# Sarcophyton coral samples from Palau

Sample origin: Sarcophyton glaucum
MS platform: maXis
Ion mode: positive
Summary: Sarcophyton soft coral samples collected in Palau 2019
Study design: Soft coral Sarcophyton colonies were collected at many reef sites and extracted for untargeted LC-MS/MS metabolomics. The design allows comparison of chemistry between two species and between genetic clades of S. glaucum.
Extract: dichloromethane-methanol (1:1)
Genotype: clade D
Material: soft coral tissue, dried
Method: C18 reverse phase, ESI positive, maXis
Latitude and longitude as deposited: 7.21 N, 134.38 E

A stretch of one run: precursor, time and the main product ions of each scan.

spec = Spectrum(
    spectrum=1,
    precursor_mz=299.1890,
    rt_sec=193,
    mass_to_charge=np.array([161.075,157.079,145.079,197.114,209.115,119.060,175.092,173.077,183.098,159.095,215.126,239.164,224.138,149.073,143.063,263.165,159.059,169.080,171.097,131.061,133.077,211.131]),
    intensity=np.array([100,85,80,75,74,70,69,66,66,65,61,59,59,58,58,58,55,54,54,54,53,53])
)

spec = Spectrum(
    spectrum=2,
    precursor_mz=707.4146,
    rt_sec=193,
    mass_to_charge=np.array([357.195,373.190,358.198,374.193,371.175]),
    intensity=np.array([100,38,23,9,6])
)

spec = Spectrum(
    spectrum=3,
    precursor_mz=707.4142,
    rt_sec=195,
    mass_to_charge=np.array([357.195,373.191,358.198,374.194]),
    intensity=np.array([100,71,24,17])
)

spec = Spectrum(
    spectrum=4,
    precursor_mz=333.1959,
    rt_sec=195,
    mass_to_charge=np.array([161.075,119.060,157.079,145.078,105.043,107.059,133.077,137.036,131.061,159.095,121.076,177.071,147.094,149.074,143.062,95.057,175.092,93.042,123.055,171.096,147.059,169.081]),
    intensity=np.array([100,97,95,93,92,91,89,87,75,73,71,70,67,64,63,58,57,55,54,53,52,52])
)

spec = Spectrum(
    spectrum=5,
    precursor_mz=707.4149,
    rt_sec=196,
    mass_to_charge=np.array([357.195,373.191,358.199,374.194,371.174]),
    intensity=np.array([100,83,24,20,4])
)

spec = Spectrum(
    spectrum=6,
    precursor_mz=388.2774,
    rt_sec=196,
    mass_to_charge=np.array([313.131,177.073,371.173,119.060,105.044,373.186,147.058,143.063,161.078,299.114,109.037,169.082,159.058,267.160,327.144,128.038,231.119,355.181,133.079,187.091,171.098,163.088]),
    intensity=np.array([100,87,71,70,69,67,61,59,55,52,49,47,46,44,41,40,38,38,37,37,37,37])
)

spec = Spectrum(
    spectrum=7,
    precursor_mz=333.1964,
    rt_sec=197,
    mass_to_charge=np.array([105.043,145.078,119.060,107.059,133.078,161.075,157.080,149.074,159.095,121.076,175.091,135.057,131.062,93.042,171.096,173.112,143.063,177.072,199.130,197.114,185.114,147.095]),
    intensity=np.array([100,84,77,77,76,75,71,64,63,58,57,56,56,55,54,50,48,48,44,43,43,43])
)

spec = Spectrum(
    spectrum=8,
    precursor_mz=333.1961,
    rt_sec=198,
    mass_to_charge=np.array([105.043,119.060,157.080,107.059,145.078,149.074,93.042,159.095,161.075,133.078,131.061,175.092,143.063,121.076,135.057,109.039,165.070,177.071,147.057,147.095,109.075,171.096]),
    intensity=np.array([100,93,82,79,78,77,73,72,71,69,67,66,65,64,60,59,59,57,54,54,48,47])
)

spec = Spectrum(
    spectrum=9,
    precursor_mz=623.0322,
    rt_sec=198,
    mass_to_charge=np.array([623.032,540.003,477.986,558.015,475.989,393.963,455.983,413.971,541.006,415.967,331.944,351.949,333.937,289.932,357.196,457.976]),
    intensity=np.array([100,80,27,24,18,17,12,12,10,9,7,7,4,4,4,4])
)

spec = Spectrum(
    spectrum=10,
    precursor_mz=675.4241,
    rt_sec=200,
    mass_to_charge=np.array([357.195,341.199,358.198,342.204,355.180]),
    intensity=np.array([100,41,23,9,7])
)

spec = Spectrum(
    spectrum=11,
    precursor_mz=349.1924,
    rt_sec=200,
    mass_to_charge=np.array([161.075,149.074,119.060,133.077,105.043,109.039,135.057,145.079,107.059,123.056,121.076,121.040,175.093,147.058,137.073,143.063,131.061,165.071,157.080,147.094,159.096,171.096]),
    intensity=np.array([100,95,89,84,77,75,74,74,71,70,67,67,65,63,55,54,54,54,52,51,50,50])
)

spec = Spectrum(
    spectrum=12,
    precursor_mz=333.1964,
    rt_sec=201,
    mass_to_charge=np.array([161.076,133.078,119.061,121.076,145.078,131.062,149.074,105.044,157.080,107.059,93.042,177.071,143.062,175.091,147.093,109.039,135.057,95.058,165.070,171.097,95.021,169.080]),
    intensity=np.array([100,94,88,81,80,76,73,70,68,66,63,61,59,57,55,52,51,49,48,46,45,43])
)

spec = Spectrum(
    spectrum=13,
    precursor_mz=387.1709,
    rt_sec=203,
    mass_to_charge=np.array([385.191,299.115,353.164,357.160,300.118,354.168]),
    intensity=np.array([100,26,18,6,5,4])
)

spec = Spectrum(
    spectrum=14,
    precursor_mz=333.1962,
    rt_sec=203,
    mass_to_charge=np.array([105.043,133.077,161.076,145.079,119.060,107.059,149.074,143.062,157.079,153.069,159.096,121.077,131.061,135.058,93.041,177.072,175.092,171.096,147.094,137.073,147.058,109.039]),
    intensity=np.array([100,99,94,88,80,79,78,68,63,61,57,57,54,54,53,52,51,49,49,46,45,44])
)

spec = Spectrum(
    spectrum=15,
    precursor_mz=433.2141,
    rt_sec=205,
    mass_to_charge=np.array([433.214,373.190,195.045,125.072,261.134,374.197,329.199,371.174,196.047,325.169,126.076,262.137,355.183,431.199,331.183,147.059,326.178,393.161,175.092,330.205,341.168,317.132]),
    intensity=np.array([100,26,25,13,10,5,5,5,4,4,3,2,2,2,2,1,1,1,1,1,1,1])
)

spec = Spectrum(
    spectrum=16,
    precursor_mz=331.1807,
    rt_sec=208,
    mass_to_charge=np.array([119.061,121.076,105.043,149.074,133.077,145.079,135.057,107.059,161.075,131.061,157.080,177.072,93.042,175.091,159.095,143.062,171.097,147.057,147.094,165.070,173.076,159.059]),
    intensity=np.array([100,99,97,95,95,93,83,82,79,78,74,62,60,59,58,58,55,51,51,49,48,45])
)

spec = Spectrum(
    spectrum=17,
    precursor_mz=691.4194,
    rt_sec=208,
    mass_to_charge=np.array([357.195,355.179,358.198,359.210,356.183,373.191,339.184,341.200]),
    intensity=np.array([100,40,22,16,12,9,7,7])
)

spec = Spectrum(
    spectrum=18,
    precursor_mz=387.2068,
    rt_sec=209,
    mass_to_charge=np.array([385.191,387.206,353.162,177.069,161.076,287.120,313.134]),
    intensity=np.array([100,93,11,4,4,4,4])
)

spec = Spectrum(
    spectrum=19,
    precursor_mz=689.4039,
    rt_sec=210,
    mass_to_charge=np.array([357.195,355.179,358.198,356.183,373.190,359.209]),
    intensity=np.array([100,73,19,16,9,9])
)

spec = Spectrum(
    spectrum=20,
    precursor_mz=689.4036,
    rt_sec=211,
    mass_to_charge=np.array([357.195,358.199,355.179,373.191,359.207]),
    intensity=np.array([100,20,13,6,4])
)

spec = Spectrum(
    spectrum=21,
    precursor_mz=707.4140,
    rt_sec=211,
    mass_to_charge=np.array([357.195,373.191,358.199,374.194,359.206,355.179,371.175,375.203]),
    intensity=np.array([100,49,22,11,6,5,5,4])
)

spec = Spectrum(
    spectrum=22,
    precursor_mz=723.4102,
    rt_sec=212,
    mass_to_charge=np.array([373.190,357.194,374.194,355.179,371.175,387.207,375.201,358.198,389.187,391.202,387.169,356.184]),
    intensity=np.array([100,25,22,20,16,10,7,7,6,6,4,4])
)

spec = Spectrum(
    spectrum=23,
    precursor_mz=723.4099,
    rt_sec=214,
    mass_to_charge=np.array([373.190,355.179,374.194,356.183,357.193,371.174,375.200,387.207]),
    intensity=np.array([100,50,24,12,6,5,5,5])
)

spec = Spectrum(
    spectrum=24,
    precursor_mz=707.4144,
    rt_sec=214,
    mass_to_charge=np.array([357.195,355.179,373.190,358.198,356.183,374.194,359.208]),
    intensity=np.array([100,55,50,24,12,11,9])
)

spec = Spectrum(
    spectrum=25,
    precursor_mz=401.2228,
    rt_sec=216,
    mass_to_charge=np.array([401.222,341.198,399.207,342.202,371.172,343.218,119.059,161.076,339.181,95.021,109.039,357.192,107.059,177.071,149.073,93.042,135.094,162.985,193.106,145.075,203.049,323.187]),
    intensity=np.array([100,26,7,4,3,3,2,2,2,2,2,2,2,2,2,2,2,2,2,1,1,1])
)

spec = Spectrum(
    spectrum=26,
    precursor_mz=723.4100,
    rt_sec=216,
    mass_to_charge=np.array([357.195,387.207,373.190,389.186,358.199,401.223,371.176,355.180,388.210,391.202,387.173,374.193,359.208,405.216,390.188,375.243,375.201,356.183,402.228,343.212,341.200,385.191]),
    intensity=np.array([100,74,52,44,25,23,22,21,20,18,15,14,11,10,9,8,8,8,7,7,7,6])
)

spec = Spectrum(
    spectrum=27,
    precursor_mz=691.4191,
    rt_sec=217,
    mass_to_charge=np.array([357.195,358.198,359.208,355.180,373.191]),
    intensity=np.array([100,22,11,10,6])
)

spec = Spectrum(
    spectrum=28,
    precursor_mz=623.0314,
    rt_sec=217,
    mass_to_charge=np.array([623.032,540.004,477.986,558.014,475.990,393.964,455.983,413.970,541.005,415.966,331.944,351.950,457.979,291.928]),
    intensity=np.array([100,85,31,28,16,16,14,12,10,10,9,7,5,4])
)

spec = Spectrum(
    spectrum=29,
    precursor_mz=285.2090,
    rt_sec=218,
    mass_to_charge=np.array([159.095,145.079,119.060,157.079,133.077,143.063,171.096,211.130,185.112,107.059,121.077,227.164,131.063,161.075,175.092,95.056,105.044,155.064,197.114,173.113,93.042,267.197]),
    intensity=np.array([100,96,81,77,64,64,61,56,55,50,48,46,45,43,43,43,43,42,41,37,36,34])
)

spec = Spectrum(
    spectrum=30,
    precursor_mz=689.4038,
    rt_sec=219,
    mass_to_charge=np.array([357.195,355.179,358.198,356.183,359.209]),
    intensity=np.array([100,90,21,19,9])
)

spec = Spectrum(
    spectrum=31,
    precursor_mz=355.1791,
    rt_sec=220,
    mass_to_charge=np.array([355.179,311.152,325.167,149.074,177.070,107.059,135.058,105.043,119.062,161.075,205.106,339.184,131.062,143.064,205.034,145.078,109.038,93.041,159.096,169.079,163.056,133.077]),
    intensity=np.array([100,9,3,2,2,2,2,2,2,2,2,2,1,1,1,1,1,1,1,1,1,1])
)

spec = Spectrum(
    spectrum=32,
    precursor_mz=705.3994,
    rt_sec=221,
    mass_to_charge=np.array([373.191,355.179,374.194,356.183,357.194,371.175,326.175,375.200]),
    intensity=np.array([100,47,24,11,7,6,6,4])
)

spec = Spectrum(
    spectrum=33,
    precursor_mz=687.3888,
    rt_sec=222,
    mass_to_charge=np.array([355.179,357.195,356.183,373.191,311.151,358.198,339.184,359.208,353.163]),
    intensity=np.array([100,97,23,18,16,13,4,4,4])
)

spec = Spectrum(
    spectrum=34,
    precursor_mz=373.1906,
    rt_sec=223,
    mass_to_charge=np.array([355.179,356.183,373.191]),
    intensity=np.array([100,16,11])
)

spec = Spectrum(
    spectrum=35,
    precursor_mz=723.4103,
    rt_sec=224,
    mass_to_charge=np.array([373.191,355.180,374.194,356.183,357.194,326.175,371.175,375.200]),
    intensity=np.array([100,64,24,15,11,7,6,5])
)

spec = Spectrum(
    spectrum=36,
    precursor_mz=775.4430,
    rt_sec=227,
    mass_to_charge=np.array([339.184,399.207,340.187,400.211]),
    intensity=np.array([100,38,22,10])
)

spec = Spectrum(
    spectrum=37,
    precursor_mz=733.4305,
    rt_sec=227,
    mass_to_charge=np.array([339.184,357.195,399.207,340.187,400.210,358.199,355.179,359.176,359.208]),
    intensity=np.array([100,58,56,23,14,13,9,5,4])
)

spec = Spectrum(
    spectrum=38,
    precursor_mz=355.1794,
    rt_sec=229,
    mass_to_charge=np.array([355.179,105.043,135.055,133.078,257.100,93.041,107.059,157.081,161.074,171.096,131.062,95.022,159.095,327.155,147.060,81.040,209.033,119.060,285.132,147.094,143.063,353.160]),
    intensity=np.array([100,1,1,1,1,1,1,1,1,1,1,1,1,1,1,1,1,1,1,1,1,1])
)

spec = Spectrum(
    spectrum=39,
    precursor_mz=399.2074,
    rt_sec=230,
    mass_to_charge=np.array([399.207,339.184,355.179,356.183,340.188,109.038,95.021,149.074,161.075,357.187,123.056,119.061,133.078,175.091,145.079,105.043,131.062]),
    intensity=np.array([100,65,24,21,12,10,4,4,4,3,3,3,3,3,3,3,3])
)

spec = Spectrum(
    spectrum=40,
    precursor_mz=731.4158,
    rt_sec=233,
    mass_to_charge=np.array([399.207,387.207,400.211,339.184,403.203,285.170,401.219,388.212,355.179,340.187]),
    intensity=np.array([100,62,24,22,10,9,8,7,7,6])
)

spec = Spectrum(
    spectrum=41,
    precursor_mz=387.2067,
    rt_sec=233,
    mass_to_charge=np.array([387.206,285.170,124.996,286.173,327.183]),
    intensity=np.array([100,75,19,11,4])
)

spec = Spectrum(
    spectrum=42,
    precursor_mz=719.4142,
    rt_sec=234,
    mass_to_charge=np.array([387.207,388.210,285.170,357.194,355.179]),
    intensity=np.array([100,24,15,9,7])
)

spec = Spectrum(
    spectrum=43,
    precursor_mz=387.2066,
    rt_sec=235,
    mass_to_charge=np.array([387.207,285.170,124.996,286.173,327.181,385.188]),
    intensity=np.array([100,73,20,11,5,3])
)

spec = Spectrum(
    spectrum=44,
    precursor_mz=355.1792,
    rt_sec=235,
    mass_to_charge=np.array([355.180,107.059,149.073,121.075,135.057,353.166,145.075,119.062,157.081,133.080,159.057,109.039,161.077,191.048,197.081,95.056,211.129,177.071,185.111,196.074,159.097,173.074]),
    intensity=np.array([100,3,2,2,2,2,2,2,2,2,2,2,1,1,1,1,1,1,1,1,1,1])
)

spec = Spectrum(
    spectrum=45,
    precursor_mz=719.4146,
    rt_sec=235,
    mass_to_charge=np.array([387.207,357.195,355.179,388.211,399.207,285.171,359.211,385.192,341.198,401.222,356.183,389.189,339.183,389.214,373.190,400.211]),
    intensity=np.array([100,25,22,22,17,15,11,10,7,6,6,5,5,5,4,4])
)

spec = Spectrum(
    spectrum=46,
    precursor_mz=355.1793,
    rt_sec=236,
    mass_to_charge=np.array([355.179,353.165,105.042,107.058,149.074,161.074,119.061,121.079,159.096,93.041,131.062,189.071,143.063,175.052,171.098,123.056,81.039,159.018,147.057,135.056,173.112,153.069]),
    intensity=np.array([100,6,4,3,3,3,3,2,2,2,2,2,2,2,2,2,2,2,2,2,1,1])
)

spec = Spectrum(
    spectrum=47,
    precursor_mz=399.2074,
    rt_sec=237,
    mass_to_charge=np.array([339.182,341.199,399.206,340.188,337.168,355.180,359.210,119.060,397.191,149.075,161.074,342.204,109.038,203.127,137.072,107.059,357.185,105.043,133.078,109.075,157.081,159.097]),
    intensity=np.array([100,42,37,16,13,12,8,8,8,7,6,6,5,5,5,5,5,5,5,5,4,4])
)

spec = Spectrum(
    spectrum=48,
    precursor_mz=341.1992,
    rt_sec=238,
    mass_to_charge=np.array([341.199,339.185,133.078,105.045,161.114,145.079,157.082,95.059,159.096,131.061,161.076,183.103,145.043,171.095,119.062,199.128,121.077,187.132,133.043,135.057,185.114,98.961]),
    intensity=np.array([100,35,8,7,6,6,5,5,5,4,4,4,4,4,3,3,3,3,3,3,3,3])
)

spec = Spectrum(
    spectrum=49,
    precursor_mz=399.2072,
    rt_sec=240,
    mass_to_charge=np.array([339.184,399.208,340.188,341.196]),
    intensity=np.array([100,16,14,6])
)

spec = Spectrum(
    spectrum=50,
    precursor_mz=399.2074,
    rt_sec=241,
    mass_to_charge=np.array([339.184,340.187,399.207,95.021,161.075]),
    intensity=np.array([100,18,11,5,4])
)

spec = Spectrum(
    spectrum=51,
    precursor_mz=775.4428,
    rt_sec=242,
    mass_to_charge=np.array([399.207,339.184,400.211,340.187]),
    intensity=np.array([100,63,27,14])
)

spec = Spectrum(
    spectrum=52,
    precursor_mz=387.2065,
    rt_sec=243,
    mass_to_charge=np.array([387.206,285.170,124.996,286.174,327.183]),
    intensity=np.array([100,94,20,16,4])
)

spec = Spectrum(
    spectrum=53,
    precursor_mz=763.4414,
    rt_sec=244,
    mass_to_charge=np.array([399.208,339.184,398.234,387.207,400.210,417.218,340.187,401.220,401.189,388.211,415.203,285.170,403.200]),
    intensity=np.array([100,57,54,36,24,16,14,11,10,7,7,5,5])
)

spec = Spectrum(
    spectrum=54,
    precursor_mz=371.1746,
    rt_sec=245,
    mass_to_charge=np.array([339.147,257.064,188.025,311.151,202.043,371.176,340.150,245.063,369.195,355.176,159.021,258.069,354.169,312.152,133.076,353.163,149.073,157.079,357.159,341.157,107.057,259.079]),
    intensity=np.array([100,47,27,25,23,21,19,16,13,9,7,7,7,6,5,5,5,5,5,4,4,4])
)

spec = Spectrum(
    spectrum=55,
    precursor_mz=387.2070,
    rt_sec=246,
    mass_to_charge=np.array([387.207,285.171,124.996,286.173,385.191]),
    intensity=np.array([100,49,13,7,3])
)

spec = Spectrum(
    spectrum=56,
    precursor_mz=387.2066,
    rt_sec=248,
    mass_to_charge=np.array([387.207,285.170,124.996,385.191,286.173,327.183,357.194]),
    intensity=np.array([100,52,20,18,10,3,3])
)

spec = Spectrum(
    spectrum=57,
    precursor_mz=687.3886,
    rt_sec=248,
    mass_to_charge=np.array([355.180,357.195,341.199,356.184,387.208,339.183,358.199,343.216,373.227,359.209,340.189,371.174,353.162,373.190,342.203,385.192,369.193]),
    intensity=np.array([100,52,33,24,15,13,11,10,10,9,8,8,8,6,5,5,5])
)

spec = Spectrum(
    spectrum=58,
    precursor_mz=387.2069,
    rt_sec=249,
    mass_to_charge=np.array([387.206,285.170,124.996,286.173,385.190]),
    intensity=np.array([100,52,18,7,4])
)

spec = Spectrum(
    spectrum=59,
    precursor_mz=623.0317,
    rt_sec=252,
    mass_to_charge=np.array([623.032,540.004,477.986,558.015,475.991,393.965,455.984,413.970,541.005,415.967,331.944,351.951,289.930,457.980,373.957]),
    intensity=np.array([100,84,28,24,18,15,15,11,10,10,7,7,5,5,4])
)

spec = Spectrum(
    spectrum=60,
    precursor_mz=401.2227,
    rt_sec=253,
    mass_to_charge=np.array([399.207,401.221,339.183,371.175]),
    intensity=np.array([100,23,9,5])
)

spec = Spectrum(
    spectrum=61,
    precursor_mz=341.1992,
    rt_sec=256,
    mass_to_charge=np.array([341.199,339.184,149.074,284.162,161.074,131.062,105.043,107.059,175.091,121.076,133.078,283.196,119.059,93.041,157.081,145.080,91.026,159.095,135.056,150.076,201.070,201.108]),
    intensity=np.array([100,13,7,4,3,3,2,2,2,2,2,2,2,2,2,2,2,1,1,1,1,1])
)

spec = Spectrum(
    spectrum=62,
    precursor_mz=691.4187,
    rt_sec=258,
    mass_to_charge=np.array([341.199,357.194,373.191,355.179,342.204,371.211,358.198,371.177,359.211,375.202,356.184,339.184,374.195,310.178,375.242,309.172,343.214,311.184,689.404,370.198,340.188,372.215]),
    intensity=np.array([100,79,54,42,26,26,20,18,17,13,12,11,10,10,8,8,7,7,7,6,5,5])
)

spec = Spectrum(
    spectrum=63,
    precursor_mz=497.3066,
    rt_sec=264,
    mass_to_charge=np.array([357.165,375.177,255.076,175.092,237.065,305.131,188.077,161.075,197.083,323.143,338.190,287.119,219.053,121.076,301.205,317.131,358.170,109.038,149.074,376.181,339.154,393.187]),
    intensity=np.array([100,78,45,45,42,41,36,32,31,29,29,28,24,23,22,22,21,19,18,18,16,14])
)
